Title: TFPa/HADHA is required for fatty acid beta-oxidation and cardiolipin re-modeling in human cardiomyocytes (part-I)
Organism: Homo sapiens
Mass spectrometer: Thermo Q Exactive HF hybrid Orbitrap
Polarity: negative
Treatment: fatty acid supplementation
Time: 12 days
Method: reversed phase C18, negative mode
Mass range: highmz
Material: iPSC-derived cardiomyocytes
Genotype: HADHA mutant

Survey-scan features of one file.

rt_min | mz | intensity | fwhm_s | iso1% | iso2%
8.74 | 1410.9623 | 2.1e4 | 2 | - | -
8.74 | 1591.9130 | 5.6e4 | 4 | - | -
8.74 | 1546.9487 | 3.5e4 | 3 | - | -
8.74 | 1630.9294 | 3.0e4 | 2 | - | -
8.74 | 1669.9303 | 3.0e4 | 2 | - | -
8.74 | 1379.9887 | 2.9e4 | 4 | - | -
8.74 | 1544.9318 | 2.1e4 | 1 | - | -
8.75 | 1671.9236 | 2.4e4 | 2 | - | -
8.75 | 1611.9758 | 1.1e5 | 5 | 98 | 55
8.75 | 1425.7701 | 1.0e5 | 2 | 92 | -
8.75 | 1552.9442 | 9.5e4 | 4 | - | -
8.75 | 1597.9553 | 8.4e4 | 6 | 90 | -
8.75 | 1509.9261 | 7.8e4 | 5 | - | -
8.75 | 1426.8175 | 7.3e4 | 3 | - | -
8.75 | 1463.9303 | 6.6e4 | 4 | - | -
8.75 | 1679.9587 | 6.1e4 | 5 | - | -
8.75 | 1431.9957 | 5.5e4 | 5 | 50 | -
8.75 | 1573.9850 | 5.3e4 | 5 | 74 | -
8.75 | 1563.8807 | 4.9e4 | 4 | - | -
8.75 | 1592.9069 | 4.7e4 | 3 | - | -
8.75 | 1426.7176 | 3.7e4 | 2 | - | -
8.75 | 1465.9330 | 3.4e4 | 2 | - | -
8.75 | 1673.9297 | 3.2e4 | 2 | 54 | -
8.75 | 1636.9473 | 3.1e4 | 2 | - | -
8.75 | 1681.9561 | 2.7e4 | 1 | - | -
8.75 | 1447.7515 | 2.6e4 | 2 | - | -
8.75 | 1620.9277 | 2.5e4 | 4 | - | -
8.75 | 1697.9359 | 2.4e4 | 3 | - | -
8.75 | 1224.9154 | 2.0e4 | 1 | - | -
8.75 | 1605.9525 | 8.2e4 | 2 | 89 | -
8.75 | 1627.9462 | 3.6e4 | 2 | 83 | -
8.75 | 1547.8907 | 3.1e4 | 3 | - | -
8.75 | 1566.9704 | 2.7e4 | 2 | - | -
8.76 | 1527.9184 | 5.8e4 | 8 | 69 | -
8.76 | 1545.9334 | 4.0e4 | 3 | - | -
8.76 | 1594.9283 | 2.8e4 | 4 | - | -
8.76 | 1694.9701 | 2.4e4 | 3 | - | -
8.76 | 1430.9993 | 1.4e5 | 6 | - | -
8.76 | 1427.1497 | 7.7e4 | 4 | - | -
8.76 | 1589.9157 | 6.4e4 | 4 | 90 | -
8.76 | 1464.9336 | 5.9e4 | 4 | - | -
8.76 | 1458.9979 | 4.0e4 | 1 | - | -
8.76 | 1641.9560 | 4.0e4 | 1 | - | -
8.76 | 1445.4587 | 3.1e4 | 3 | 49 | -
8.77 | 1502.9064 | 2.3e4 | 3 | - | -
8.78 | 1614.9401 | 1.0e5 | 3 | - | -
8.78 | 1530.0470 | 8.9e4 | 2 | - | -
8.78 | 1458.4648 | 5.4e4 | 4 | 130 | -
8.78 | 1548.9046 | 4.8e4 | 1 | - | -
8.78 | 1410.3643 | 4.8e4 | 1 | 77 | 47
8.78 | 1576.9172 | 3.5e4 | 1 | - | -
8.78 | 1535.9413 | 1.3e5 | 8 | - | -
8.78 | 1427.1931 | 9.9e4 | 4 | - | -
8.78 | 1513.9701 | 6.6e4 | 4 | - | -
8.78 | 1607.9547 | 5.7e4 | 1 | - | -
8.78 | 1634.9571 | 5.1e4 | 1 | - | -
8.78 | 1705.9700 | 4.8e4 | 1 | 105 | -
8.78 | 1593.9253 | 4.4e4 | 6 | - | -
8.78 | 1659.9543 | 4.3e4 | 1 | - | -
8.78 | 1525.9131 | 4.1e4 | 3 | - | -
8.78 | 1630.9163 | 4.0e4 | 2 | - | -
8.78 | 1671.9182 | 3.4e4 | 1 | - | -
8.79 | 1454.1757 | 8.2e4 | 5 | - | -
8.79 | 1572.9540 | 7.5e4 | 3 | - | -
8.79 | 1589.9068 | 6.8e4 | 3 | - | -
8.79 | 1521.9770 | 4.9e4 | 2 | - | -
8.79 | 1467.3191 | 4.4e4 | 3 | - | -
8.79 | 1653.9478 | 4.4e4 | 7 | 104 | 103
8.79 | 1468.3464 | 4.3e4 | 2 | - | -
8.79 | 1608.9359 | 4.0e4 | 2 | - | -
8.80 | 1458.0138 | 1.2e5 | 5 | - | -
8.80 | 1452.2725 | 9.7e4 | 5 | - | -
8.80 | 1625.9744 | 7.8e4 | 5 | - | -
8.80 | 1526.9103 | 7.7e4 | 2 | - | -
8.80 | 1600.0030 | 6.7e4 | 3 | - | -
8.80 | 1567.9417 | 6.2e4 | 4 | 98 | -
8.80 | 1459.9956 | 4.7e4 | 2 | - | -
8.80 | 1471.4738 | 1.3e5 | 3 | - | -
8.80 | 1613.9368 | 1.0e5 | 7 | - | -
8.80 | 1633.9679 | 8.7e4 | 4 | - | -
8.80 | 1436.9667 | 5.0e4 | 4 | - | -
8.81 | 1624.9764 | 1.3e5 | 5 | - | -
8.81 | 1571.9507 | 1.0e5 | 5 | - | -
8.81 | 1615.9415 | 8.7e4 | 9 | - | -
8.81 | 1574.9095 | 5.4e4 | 7 | 91 | -
8.81 | 1459.4622 | 4.9e4 | 3 | - | -
8.81 | 1564.9540 | 3.0e4 | 4 | - | -
8.81 | 1454.2179 | 1.2e5 | 5 | - | -
8.81 | 1639.9909 | 1.2e5 | 7 | - | -
8.81 | 1552.9186 | 1.2e5 | 3 | - | -
8.81 | 1491.9518 | 1.0e5 | 6 | 48 | -
8.81 | 1451.7196 | 1.0e5 | 4 | - | -
8.81 | 1459.0091 | 7.9e4 | 4 | - | -
8.81 | 1569.9405 | 7.4e4 | 2 | 74 | -
8.81 | 1591.8976 | 6.8e4 | 5 | - | -
8.81 | 1452.3324 | 5.7e4 | 3 | - | -
8.81 | 1635.9453 | 5.1e4 | 3 | - | -
8.81 | 1387.6093 | 4.6e4 | 2 | - | -
8.81 | 1699.9469 | 4.2e4 | 4 | - | -
8.81 | 1454.2789 | 4.0e4 | 2 | - | -
8.81 | 1642.9411 | 3.6e4 | 3 | - | -
8.81 | 1626.9690 | 2.4e4 | 2 | - | -
8.82 | 1561.9591 | 8.0e4 | 10 | - | -
8.82 | 1437.9707 | 5.6e4 | 3 | 29 | -
8.82 | 1514.9749 | 4.8e4 | 2 | - | -
8.82 | 1656.9528 | 3.5e4 | 3 | - | -
8.82 | 1409.9606 | 3.1e4 | 2 | - | -
8.82 | 1607.9466 | 2.9e4 | 2 | - | -
8.82 | 1632.9701 | 1.3e5 | 5 | - | -
8.82 | 1617.9265 | 8.6e4 | 11 | 74 | 51
8.82 | 1472.4705 | 7.7e4 | 3 | - | -
8.82 | 1601.0053 | 5.7e4 | 6 | - | -
8.83 | 1577.9727 | 1.2e5 | 9 | 87 | -
8.83 | 1538.9749 | 1.1e5 | 7 | 52 | -
8.83 | 1554.9369 | 6.8e4 | 7 | - | -
8.83 | 1573.8968 | 6.2e4 | 3 | - | -
8.83 | 1544.9794 | 5.9e4 | 3 | - | -
8.83 | 1659.9718 | 4.4e4 | 1 | - | -
8.83 | 1720.9845 | 4.3e4 | 3 | - | -
8.83 | 1445.9457 | 2.0e4 | 2 | - | -
8.85 | 1552.9422 | 6.1e4 | 3 | - | -
8.85 | 1484.4807 | 4.4e4 | 3 | 94 | -
8.85 | 1530.0425 | 4.2e4 | 2 | - | -
8.85 | 1594.9443 | 3.6e4 | 2 | - | -
8.85 | 1452.6600 | 2.9e4 | 1 | - | -
8.85 | 1649.9732 | 3.2e4 | 2 | - | -
8.85 | 1436.8825 | 2.5e4 | 2 | - | -
8.86 | 1700.9343 | 2.3e4 | 1 | - | -
8.86 | 1636.9419 | 2.8e4 | 5 | - | -
8.86 | 1388.9675 | 2.4e4 | 2 | - | -
8.86 | 1252.9609 | 1.9e4 | 1 | - | -
8.87 | 1477.7891 | 5.0e4 | 3 | 97 | -
8.87 | 1573.9087 | 4.1e4 | 4 | - | -
8.87 | 1679.9661 | 3.3e4 | 9 | - | -
8.87 | 1692.9564 | 2.7e4 | 2 | - | -
8.87 | 1222.9122 | 2.4e4 | 2 | - | -
8.87 | 1644.9448 | 4.9e4 | 2 | - | -
8.87 | 1662.9462 | 3.2e4 | 5 | - | -
8.87 | 1610.9690 | 2.5e4 | 1 | - | -
8.87 | 1511.9505 | 2.1e4 | 2 | 51 | -
8.87 | 1278.9797 | 1.9e4 | 4 | - | -
8.88 | 1523.9915 | 1.1e5 | 7 | - | -
8.88 | 1576.9874 | 8.7e4 | 5 | - | -
8.88 | 1641.9564 | 7.3e4 | 6 | - | -
8.88 | 1616.9161 | 6.9e4 | 6 | - | -
8.88 | 1642.9362 | 6.0e4 | 5 | - | -
8.88 | 1658.9912 | 6.0e4 | 4 | - | -
8.88 | 1478.2318 | 5.2e4 | 5 | 101 | -
8.88 | 1660.9710 | 4.5e4 | 4 | - | -
8.88 | 1655.9474 | 3.5e4 | 3 | - | -
8.88 | 1620.9350 | 3.2e4 | 1 | - | -
8.88 | 1600.9209 | 3.1e4 | 4 | - | -
8.88 | 1719.9800 | 2.8e4 | 1 | - | -
8.88 | 1540.9878 | 2.7e4 | 3 | - | -
8.88 | 1588.9765 | 2.5e4 | 2 | - | -
8.88 | 1462.4996 | 1.8e4 | 3 | - | -
8.88 | 1564.9831 | 3.4e4 | 2 | - | -
8.88 | 1721.9676 | 2.7e4 | 3 | - | -
8.88 | 1416.9910 | 2.1e4 | 5 | - | -
8.89 | 1479.1917 | 4.3e4 | 5 | 40 | -
8.89 | 1695.9458 | 2.2e4 | 4 | - | -
8.90 | 1601.9366 | 1.8e4 | 3 | 89 | -
8.90 | 1413.9807 | 1.3e5 | 6 | 92 | 47
8.90 | 1521.9758 | 1.1e5 | 7 | 87 | -
8.90 | 1567.9822 | 1.1e5 | 6 | 88 | 41
8.90 | 1562.9845 | 1.0e5 | 6 | 78 | -
8.90 | 1575.9868 | 1.0e5 | 6 | - | -
8.90 | 1640.9572 | 9.2e4 | 9 | - | -
8.90 | 1664.0095 | 9.2e4 | 3 | 103 | 48
8.90 | 1586.9776 | 8.9e4 | 6 | 50 | -
8.90 | 1603.9802 | 6.7e4 | 5 | 81 | -
8.90 | 1643.9421 | 6.1e4 | 7 | - | -
8.90 | 1649.9859 | 6.1e4 | 4 | 90 | 57
8.90 | 1435.9696 | 5.7e4 | 6 | - | -
8.90 | 1666.9814 | 5.2e4 | 4 | 71 | 62
8.90 | 1618.9146 | 4.5e4 | 3 | - | -
8.90 | 1484.0178 | 4.0e4 | 5 | - | -
8.90 | 1598.9694 | 3.5e4 | 4 | - | -
8.90 | 1279.9887 | 3.4e4 | 5 | - | -
8.90 | 1659.9896 | 3.3e4 | 2 | - | -
8.90 | 1680.9745 | 3.3e4 | 4 | - | -
8.90 | 1595.9660 | 2.4e4 | 3 | - | -
8.90 | 1723.9584 | 2.3e4 | 2 | 72 | -
8.90 | 1707.9686 | 2.1e4 | 3 | - | -
8.90 | 1479.2965 | 1.9e4 | 2 | - | -
8.90 | 1657.9828 | 5.0e4 | 7 | - | -
8.90 | 1615.9152 | 4.7e4 | 4 | - | -
8.90 | 1580.9473 | 4.6e4 | 3 | - | -
8.90 | 1608.0008 | 4.0e4 | 1 | 83 | 62
8.90 | 1645.9462 | 3.5e4 | 7 | - | -
8.90 | 1697.9339 | 2.6e4 | 4 | 109 | -
8.90 | 1731.9896 | 2.4e4 | 2 | 116 | 63
8.90 | 1599.9248 | 2.3e4 | 4 | - | -
8.90 | 1518.9693 | 2.3e4 | 3 | - | -
8.90 | 1387.9630 | 2.2e4 | 5 | - | -
8.90 | 1670.9573 | 2.1e4 | 3 | - | -
8.90 | 1739.9706 | 2.0e4 | 2 | 67 | 105
8.91 | 1639.9590 | 7.5e4 | 3 | - | -
8.91 | 1460.0032 | 7.4e4 | 8 | - | -
8.91 | 1433.9865 | 6.2e4 | 5 | 86 | -
8.91 | 1683.9324 | 2.3e4 | 1 | - | -
8.91 | 1717.9573 | 1.9e4 | 2 | 111 | -
8.91 | 1605.9842 | 4.1e4 | 4 | - | -
8.91 | 1681.9627 | 2.6e4 | 2 | - | -
8.92 | 1626.0120 | 2.0e4 | 2 | - | -
8.93 | 1669.9555 | 2.7e4 | 5 | - | -
8.93 | 1462.9839 | 6.2e4 | 7 | 65 | 30
8.93 | 1461.0070 | 5.5e4 | 7 | - | -
8.93 | 1549.9816 | 3.0e4 | 3 | - | -
8.93 | 1551.9359 | 2.2e4 | 2 | - | -
8.93 | 1565.9903 | 2.0e4 | 3 | - | -
8.93 | 1608.0018 | 3.5e4 | 1 | 92 | -
8.93 | 1611.9912 | 3.2e4 | 11 | 81 | -
8.93 | 1682.9597 | 2.0e4 | 2 | - | -
8.96 | 1461.9843 | 7.3e4 | 7 | - | -
8.96 | 1443.0079 | 3.2e4 | 6 | 28 | -
8.96 | 1608.0171 | 3.0e4 | 7 | - | -
8.96 | 1636.3933 | 4.2e4 | 4 | 98 | -
8.96 | 1608.3761 | 2.2e4 | 3 | 146 | -
8.96 | 1612.3741 | 2.1e4 | 3 | - | -
8.96 | 1619.4028 | 2.1e4 | 4 | 95 | -
8.97 | 1610.3754 | 3.0e4 | 4 | - | -
8.97 | 1638.3920 | 3.1e4 | 4 | 55 | 36
8.97 | 1634.3929 | 2.5e4 | 3 | 139 | -
8.97 | 1618.4049 | 1.8e4 | 4 | - | -
8.98 | 1611.3728 | 3.1e4 | 3 | - | -
9.00 | 1466.0159 | 1.3e5 | 6 | - | -
9.00 | 1409.9881 | 2.4e4 | 6 | - | -
9.00 | 1467.0195 | 1.1e5 | 5 | 49 | 16
9.01 | 1487.9969 | 4.4e4 | 6 | 95 | 48
9.01 | 1349.9491 | 2.8e4 | 5 | 78 | -
9.01 | 1410.9929 | 2.4e4 | 4 | - | -
9.03 | 1377.9716 | 9.0e4 | 8 | 36 | -
9.03 | 1610.9910 | 3.6e4 | 12 | - | -
9.03 | 1532.0540 | 2.0e4 | 3 | - | -
9.03 | 1588.9971 | 2.2e4 | 3 | - | -
9.05 | 1482.9211 | 5.5e4 | 5 | 77 | -
9.05 | 1485.9260 | 1.9e4 | 2 | - | -
9.06 | 1445.9460 | 2.9e4 | 5 | - | -
9.07 | 1540.9731 | 1.9e4 | 1 | - | -
9.07 | 1471.9605 | 1.4e5 | 5 | 91 | -
9.07 | 1518.9705 | 1.2e5 | 6 | 39 | 17
9.07 | 1613.9917 | 1.1e5 | 5 | 90 | -
9.07 | 1397.9462 | 9.0e4 | 8 | 102 | -
9.07 | 1589.9416 | 7.3e4 | 4 | 94 | -
9.07 | 1599.9674 | 7.0e4 | 5 | - | -
9.07 | 1481.9207 | 6.0e4 | 4 | - | -
9.07 | 1607.9663 | 5.8e4 | 5 | 83 | 70
9.07 | 1506.9542 | 4.7e4 | 4 | - | -
9.07 | 1436.0048 | 4.3e4 | 6 | 62 | 57
9.07 | 1446.9511 | 4.1e4 | 5 | - | -
9.07 | 1577.0089 | 3.9e4 | 2 | 27 | -
9.07 | 1547.9498 | 3.4e4 | 5 | 84 | -
9.07 | 1565.8920 | 3.0e4 | 4 | 124 | -
9.07 | 1588.9790 | 3.0e4 | 3 | - | -
9.07 | 1489.9794 | 2.8e4 | 3 | - | -
9.07 | 1486.9494 | 2.5e4 | 4 | - | -
9.07 | 1682.9847 | 2.4e4 | 2 | - | -
9.07 | 1660.9532 | 2.2e4 | 2 | - | -
9.07 | 1605.9374 | 2.0e4 | 1 | 70 | -
9.07 | 1429.2688 | 2.0e4 | 2 | - | -
9.07 | 1622.9505 | 1.9e4 | 1 | - | -
9.07 | 1711.9601 | 1.9e4 | 3 | - | -
9.07 | 1693.9393 | 1.8e4 | 1 | - | -
9.07 | 1719.9566 | 1.8e4 | 1 | 84 | -
9.07 | 1512.9676 | 1.1e5 | 5 | 91 | 42
9.07 | 1629.9510 | 2.8e4 | 3 | 105 | -
9.07 | 1568.8983 | 2.6e4 | 4 | 62 | -
9.08 | 1428.8323 | 3.0e4 | 4 | - | -
9.08 | 1484.9202 | 2.1e4 | 5 | - | -
9.08 | 1530.0428 | 1.4e5 | 7 | 89 | -
9.08 | 1428.7922 | 4.9e4 | 5 | - | -
9.08 | 1575.9996 | 3.3e4 | 3 | - | -
9.08 | 1682.9744 | 3.2e4 | 5 | 48 | -
9.08 | 1641.9994 | 2.5e4 | 1 | - | -
9.08 | 1490.9707 | 2.2e4 | 5 | - | -
9.08 | 1428.7338 | 2.0e4 | 2 | - | -
9.08 | 1591.9319 | 6.7e4 | 4 | - | -
9.08 | 1621.9512 | 3.9e4 | 8 | - | -
9.08 | 1567.8915 | 3.8e4 | 4 | - | -
9.08 | 1631.9481 | 3.0e4 | 4 | 78 | -
9.08 | 1549.9095 | 2.9e4 | 3 | - | -
9.08 | 1644.9773 | 2.8e4 | 1 | - | -
9.08 | 1430.2110 | 2.7e4 | 3 | - | -
9.08 | 1671.9440 | 2.0e4 | 4 | 118 | -
9.09 | 1517.9657 | 1.2e5 | 6 | - | -
9.09 | 1592.9106 | 6.7e4 | 6 | - | -
9.09 | 1600.9759 | 6.6e4 | 5 | - | -
9.09 | 1529.9321 | 3.9e4 | 7 | - | -
9.09 | 1698.9581 | 3.1e4 | 5 | - | -
9.09 | 1467.9531 | 2.6e4 | 3 | - | -
9.09 | 1578.9355 | 2.1e4 | 1 | - | -
9.09 | 1597.9575 | 1.7e4 | 1 | - | -
9.09 | 1465.9443 | 4.2e4 | 4 | - | -
9.09 | 1603.9466 | 2.4e4 | 3 | - | -
9.09 | 1435.0076 | 1.9e4 | 6 | - | -
9.10 | 1527.9392 | 3.3e4 | 3 | 128 | -
9.10 | 1611.9690 | 2.8e4 | 2 | - | -
9.10 | 1526.9671 | 7.3e4 | 2 | - | -
9.10 | 1530.9341 | 3.7e4 | 5 | - | -
9.10 | 1702.9587 | 2.6e4 | 1 | - | -
9.10 | 1663.9881 | 2.4e4 | 1 | - | -
9.10 | 1460.4790 | 2.3e4 | 2 | - | -
9.10 | 1647.9392 | 2.2e4 | 3 | - | -
9.10 | 1469.3773 | 1.9e4 | 2 | - | -
9.10 | 1554.9591 | 7.4e4 | 7 | - | -
9.10 | 1428.2070 | 6.7e4 | 5 | 87 | -
9.10 | 1427.7877 | 5.4e4 | 5 | - | -
9.10 | 1620.9513 | 4.8e4 | 4 | - | -
9.10 | 1594.9233 | 4.7e4 | 7 | 88 | 57
9.10 | 1636.9778 | 3.9e4 | 3 | - | -
9.10 | 1550.9153 | 3.4e4 | 6 | - | -
9.10 | 1466.9492 | 3.3e4 | 5 | - | -
9.10 | 1454.7391 | 3.1e4 | 2 | - | -
9.10 | 1571.9516 | 3.1e4 | 1 | - | -
9.10 | 1681.9693 | 3.0e4 | 4 | - | -
9.10 | 1674.9277 | 2.9e4 | 3 | - | -
9.11 | 1641.0094 | 1.2e5 | 6 | - | -
9.11 | 1491.9558 | 9.1e4 | 7 | 86 | -
9.11 | 1626.9867 | 9.0e4 | 7 | - | -
9.11 | 1616.9585 | 8.1e4 | 7 | 80 | -
9.11 | 1556.9433 | 5.5e4 | 7 | - | -
9.11 | 1515.9858 | 4.9e4 | 5 | 62 | -
9.11 | 1574.9670 | 4.6e4 | 6 | - | -
9.11 | 1456.2331 | 4.2e4 | 6 | - | -
9.11 | 1656.9664 | 3.6e4 | 1 | 99 | -
9.11 | 1610.9486 | 3.3e4 | 2 | 133 | 104
9.11 | 1569.9460 | 3.2e4 | 3 | - | -
9.11 | 1667.9547 | 2.9e4 | 5 | - | -
9.11 | 1438.8759 | 2.3e4 | 2 | - | -
9.11 | 1546.9891 | 3.1e4 | 1 | - | -
9.11 | 1537.9599 | 8.8e4 | 7 | - | -
9.11 | 1593.9166 | 6.9e4 | 8 | - | -
9.11 | 1576.9199 | 4.1e4 | 7 | 99 | -
9.11 | 1461.0039 | 3.5e4 | 2 | - | -
9.11 | 1638.9501 | 3.4e4 | 2 | - | -
9.11 | 1455.8457 | 2.6e4 | 5 | - | -
9.11 | 1628.9920 | 2.2e4 | 4 | - | -
9.11 | 1484.3760 | 2.0e4 | 2 | 130 | -
9.12 | 1455.1881 | 5.9e4 | 6 | - | -
9.12 | 1648.9577 | 2.4e4 | 2 | - | -
9.12 | 1493.9703 | 4.9e4 | 6 | 45 | -
9.12 | 1655.9652 | 3.9e4 | 5 | - | -
9.12 | 1473.4872 | 3.7e4 | 5 | 50 | -
9.12 | 1455.2916 | 3.2e4 | 6 | - | -
9.12 | 1570.9506 | 3.1e4 | 3 | - | -
9.13 | 1634.9903 | 9.4e4 | 6 | 47 | -
9.13 | 1454.8431 | 7.2e4 | 5 | - | -
9.13 | 1486.3817 | 2.4e4 | 1 | - | -
9.13 | 1461.4815 | 2.3e4 | 3 | - | -
9.13 | 1697.9607 | 2.7e4 | 6 | - | -
9.13 | 1475.7750 | 2.7e4 | 6 | 110 | -
9.13 | 1631.9325 | 2.2e4 | 1 | - | -
9.14 | 1579.9821 | 1.1e5 | 8 | - | -
9.14 | 1553.9745 | 1.1e5 | 7 | - | -
9.14 | 1454.8005 | 1.1e5 | 6 | 44 | -
9.14 | 1454.2288 | 1.0e5 | 4 | 104 | -
9.14 | 1545.9877 | 9.7e4 | 5 | - | -
9.14 | 1591.9110 | 7.0e4 | 4 | - | -
9.14 | 1460.0291 | 6.6e4 | 6 | - | -
9.14 | 1603.0270 | 5.2e4 | 6 | - | -
9.14 | 1620.9372 | 5.0e4 | 2 | - | -
9.14 | 1708.9929 | 3.8e4 | 4 | - | -
9.14 | 1456.1914 | 3.4e4 | 2 | - | -
9.14 | 1636.9630 | 3.3e4 | 5 | - | -
9.14 | 1675.9376 | 3.0e4 | 2 | - | -
9.14 | 1454.7392 | 2.8e4 | 4 | - | -
9.14 | 1721.9894 | 2.7e4 | 3 | - | -
9.14 | 1725.9702 | 2.4e4 | 4 | - | -
9.14 | 1673.9414 | 2.2e4 | 3 | - | -
9.14 | 1679.9645 | 2.1e4 | 3 | - | -
9.14 | 1665.9850 | 2.1e4 | 1 | - | -
9.14 | 1729.9682 | 1.8e4 | 2 | - | -
9.14 | 1527.9335 | 2.4e4 | 3 | - | -
9.15 | 1633.9826 | 7.6e4 | 6 | - | -
9.15 | 1602.0234 | 4.1e4 | 6 | - | -
9.15 | 1400.9669 | 1.8e4 | 2 | - | -
9.16 | 1699.9487 | 2.2e4 | 4 | - | -
9.16 | 1636.9826 | 2.1e4 | 2 | - | -
9.16 | 1539.9900 | 1.4e5 | 6 | 50 | 25
9.16 | 1625.9824 | 1.0e5 | 7 | - | -
9.16 | 1615.9599 | 8.5e4 | 8 | - | -
9.16 | 1580.9816 | 8.0e4 | 8 | - | -
9.16 | 1642.9833 | 7.8e4 | 7 | 79 | -
9.16 | 1618.9362 | 7.5e4 | 9 | 100 | -
9.16 | 1573.9623 | 5.7e4 | 7 | - | -
9.16 | 1485.0420 | 4.3e4 | 3 | - | -
9.16 | 1658.9632 | 3.6e4 | 2 | - | -
9.16 | 1701.9609 | 3.6e4 | 4 | 65 | -
9.16 | 1647.9573 | 3.3e4 | 4 | - | -
9.16 | 1724.9692 | 3.2e4 | 2 | - | -
9.16 | 1709.9867 | 2.2e4 | 3 | - | -
9.16 | 1604.0288 | 2.2e4 | 2 | - | -
9.16 | 1716.9895 | 2.0e4 | 3 | - | -
9.16 | 1438.9975 | 2.0e4 | 2 | - | -
9.16 | 1469.3795 | 1.9e4 | 2 | - | -
9.16 | 1727.9620 | 1.8e4 | 2 | - | -
9.16 | 1526.0032 | 5.5e4 | 7 | 97 | -
9.16 | 1579.0074 | 4.7e4 | 3 | - | -
9.16 | 1627.9938 | 4.3e4 | 6 | - | -
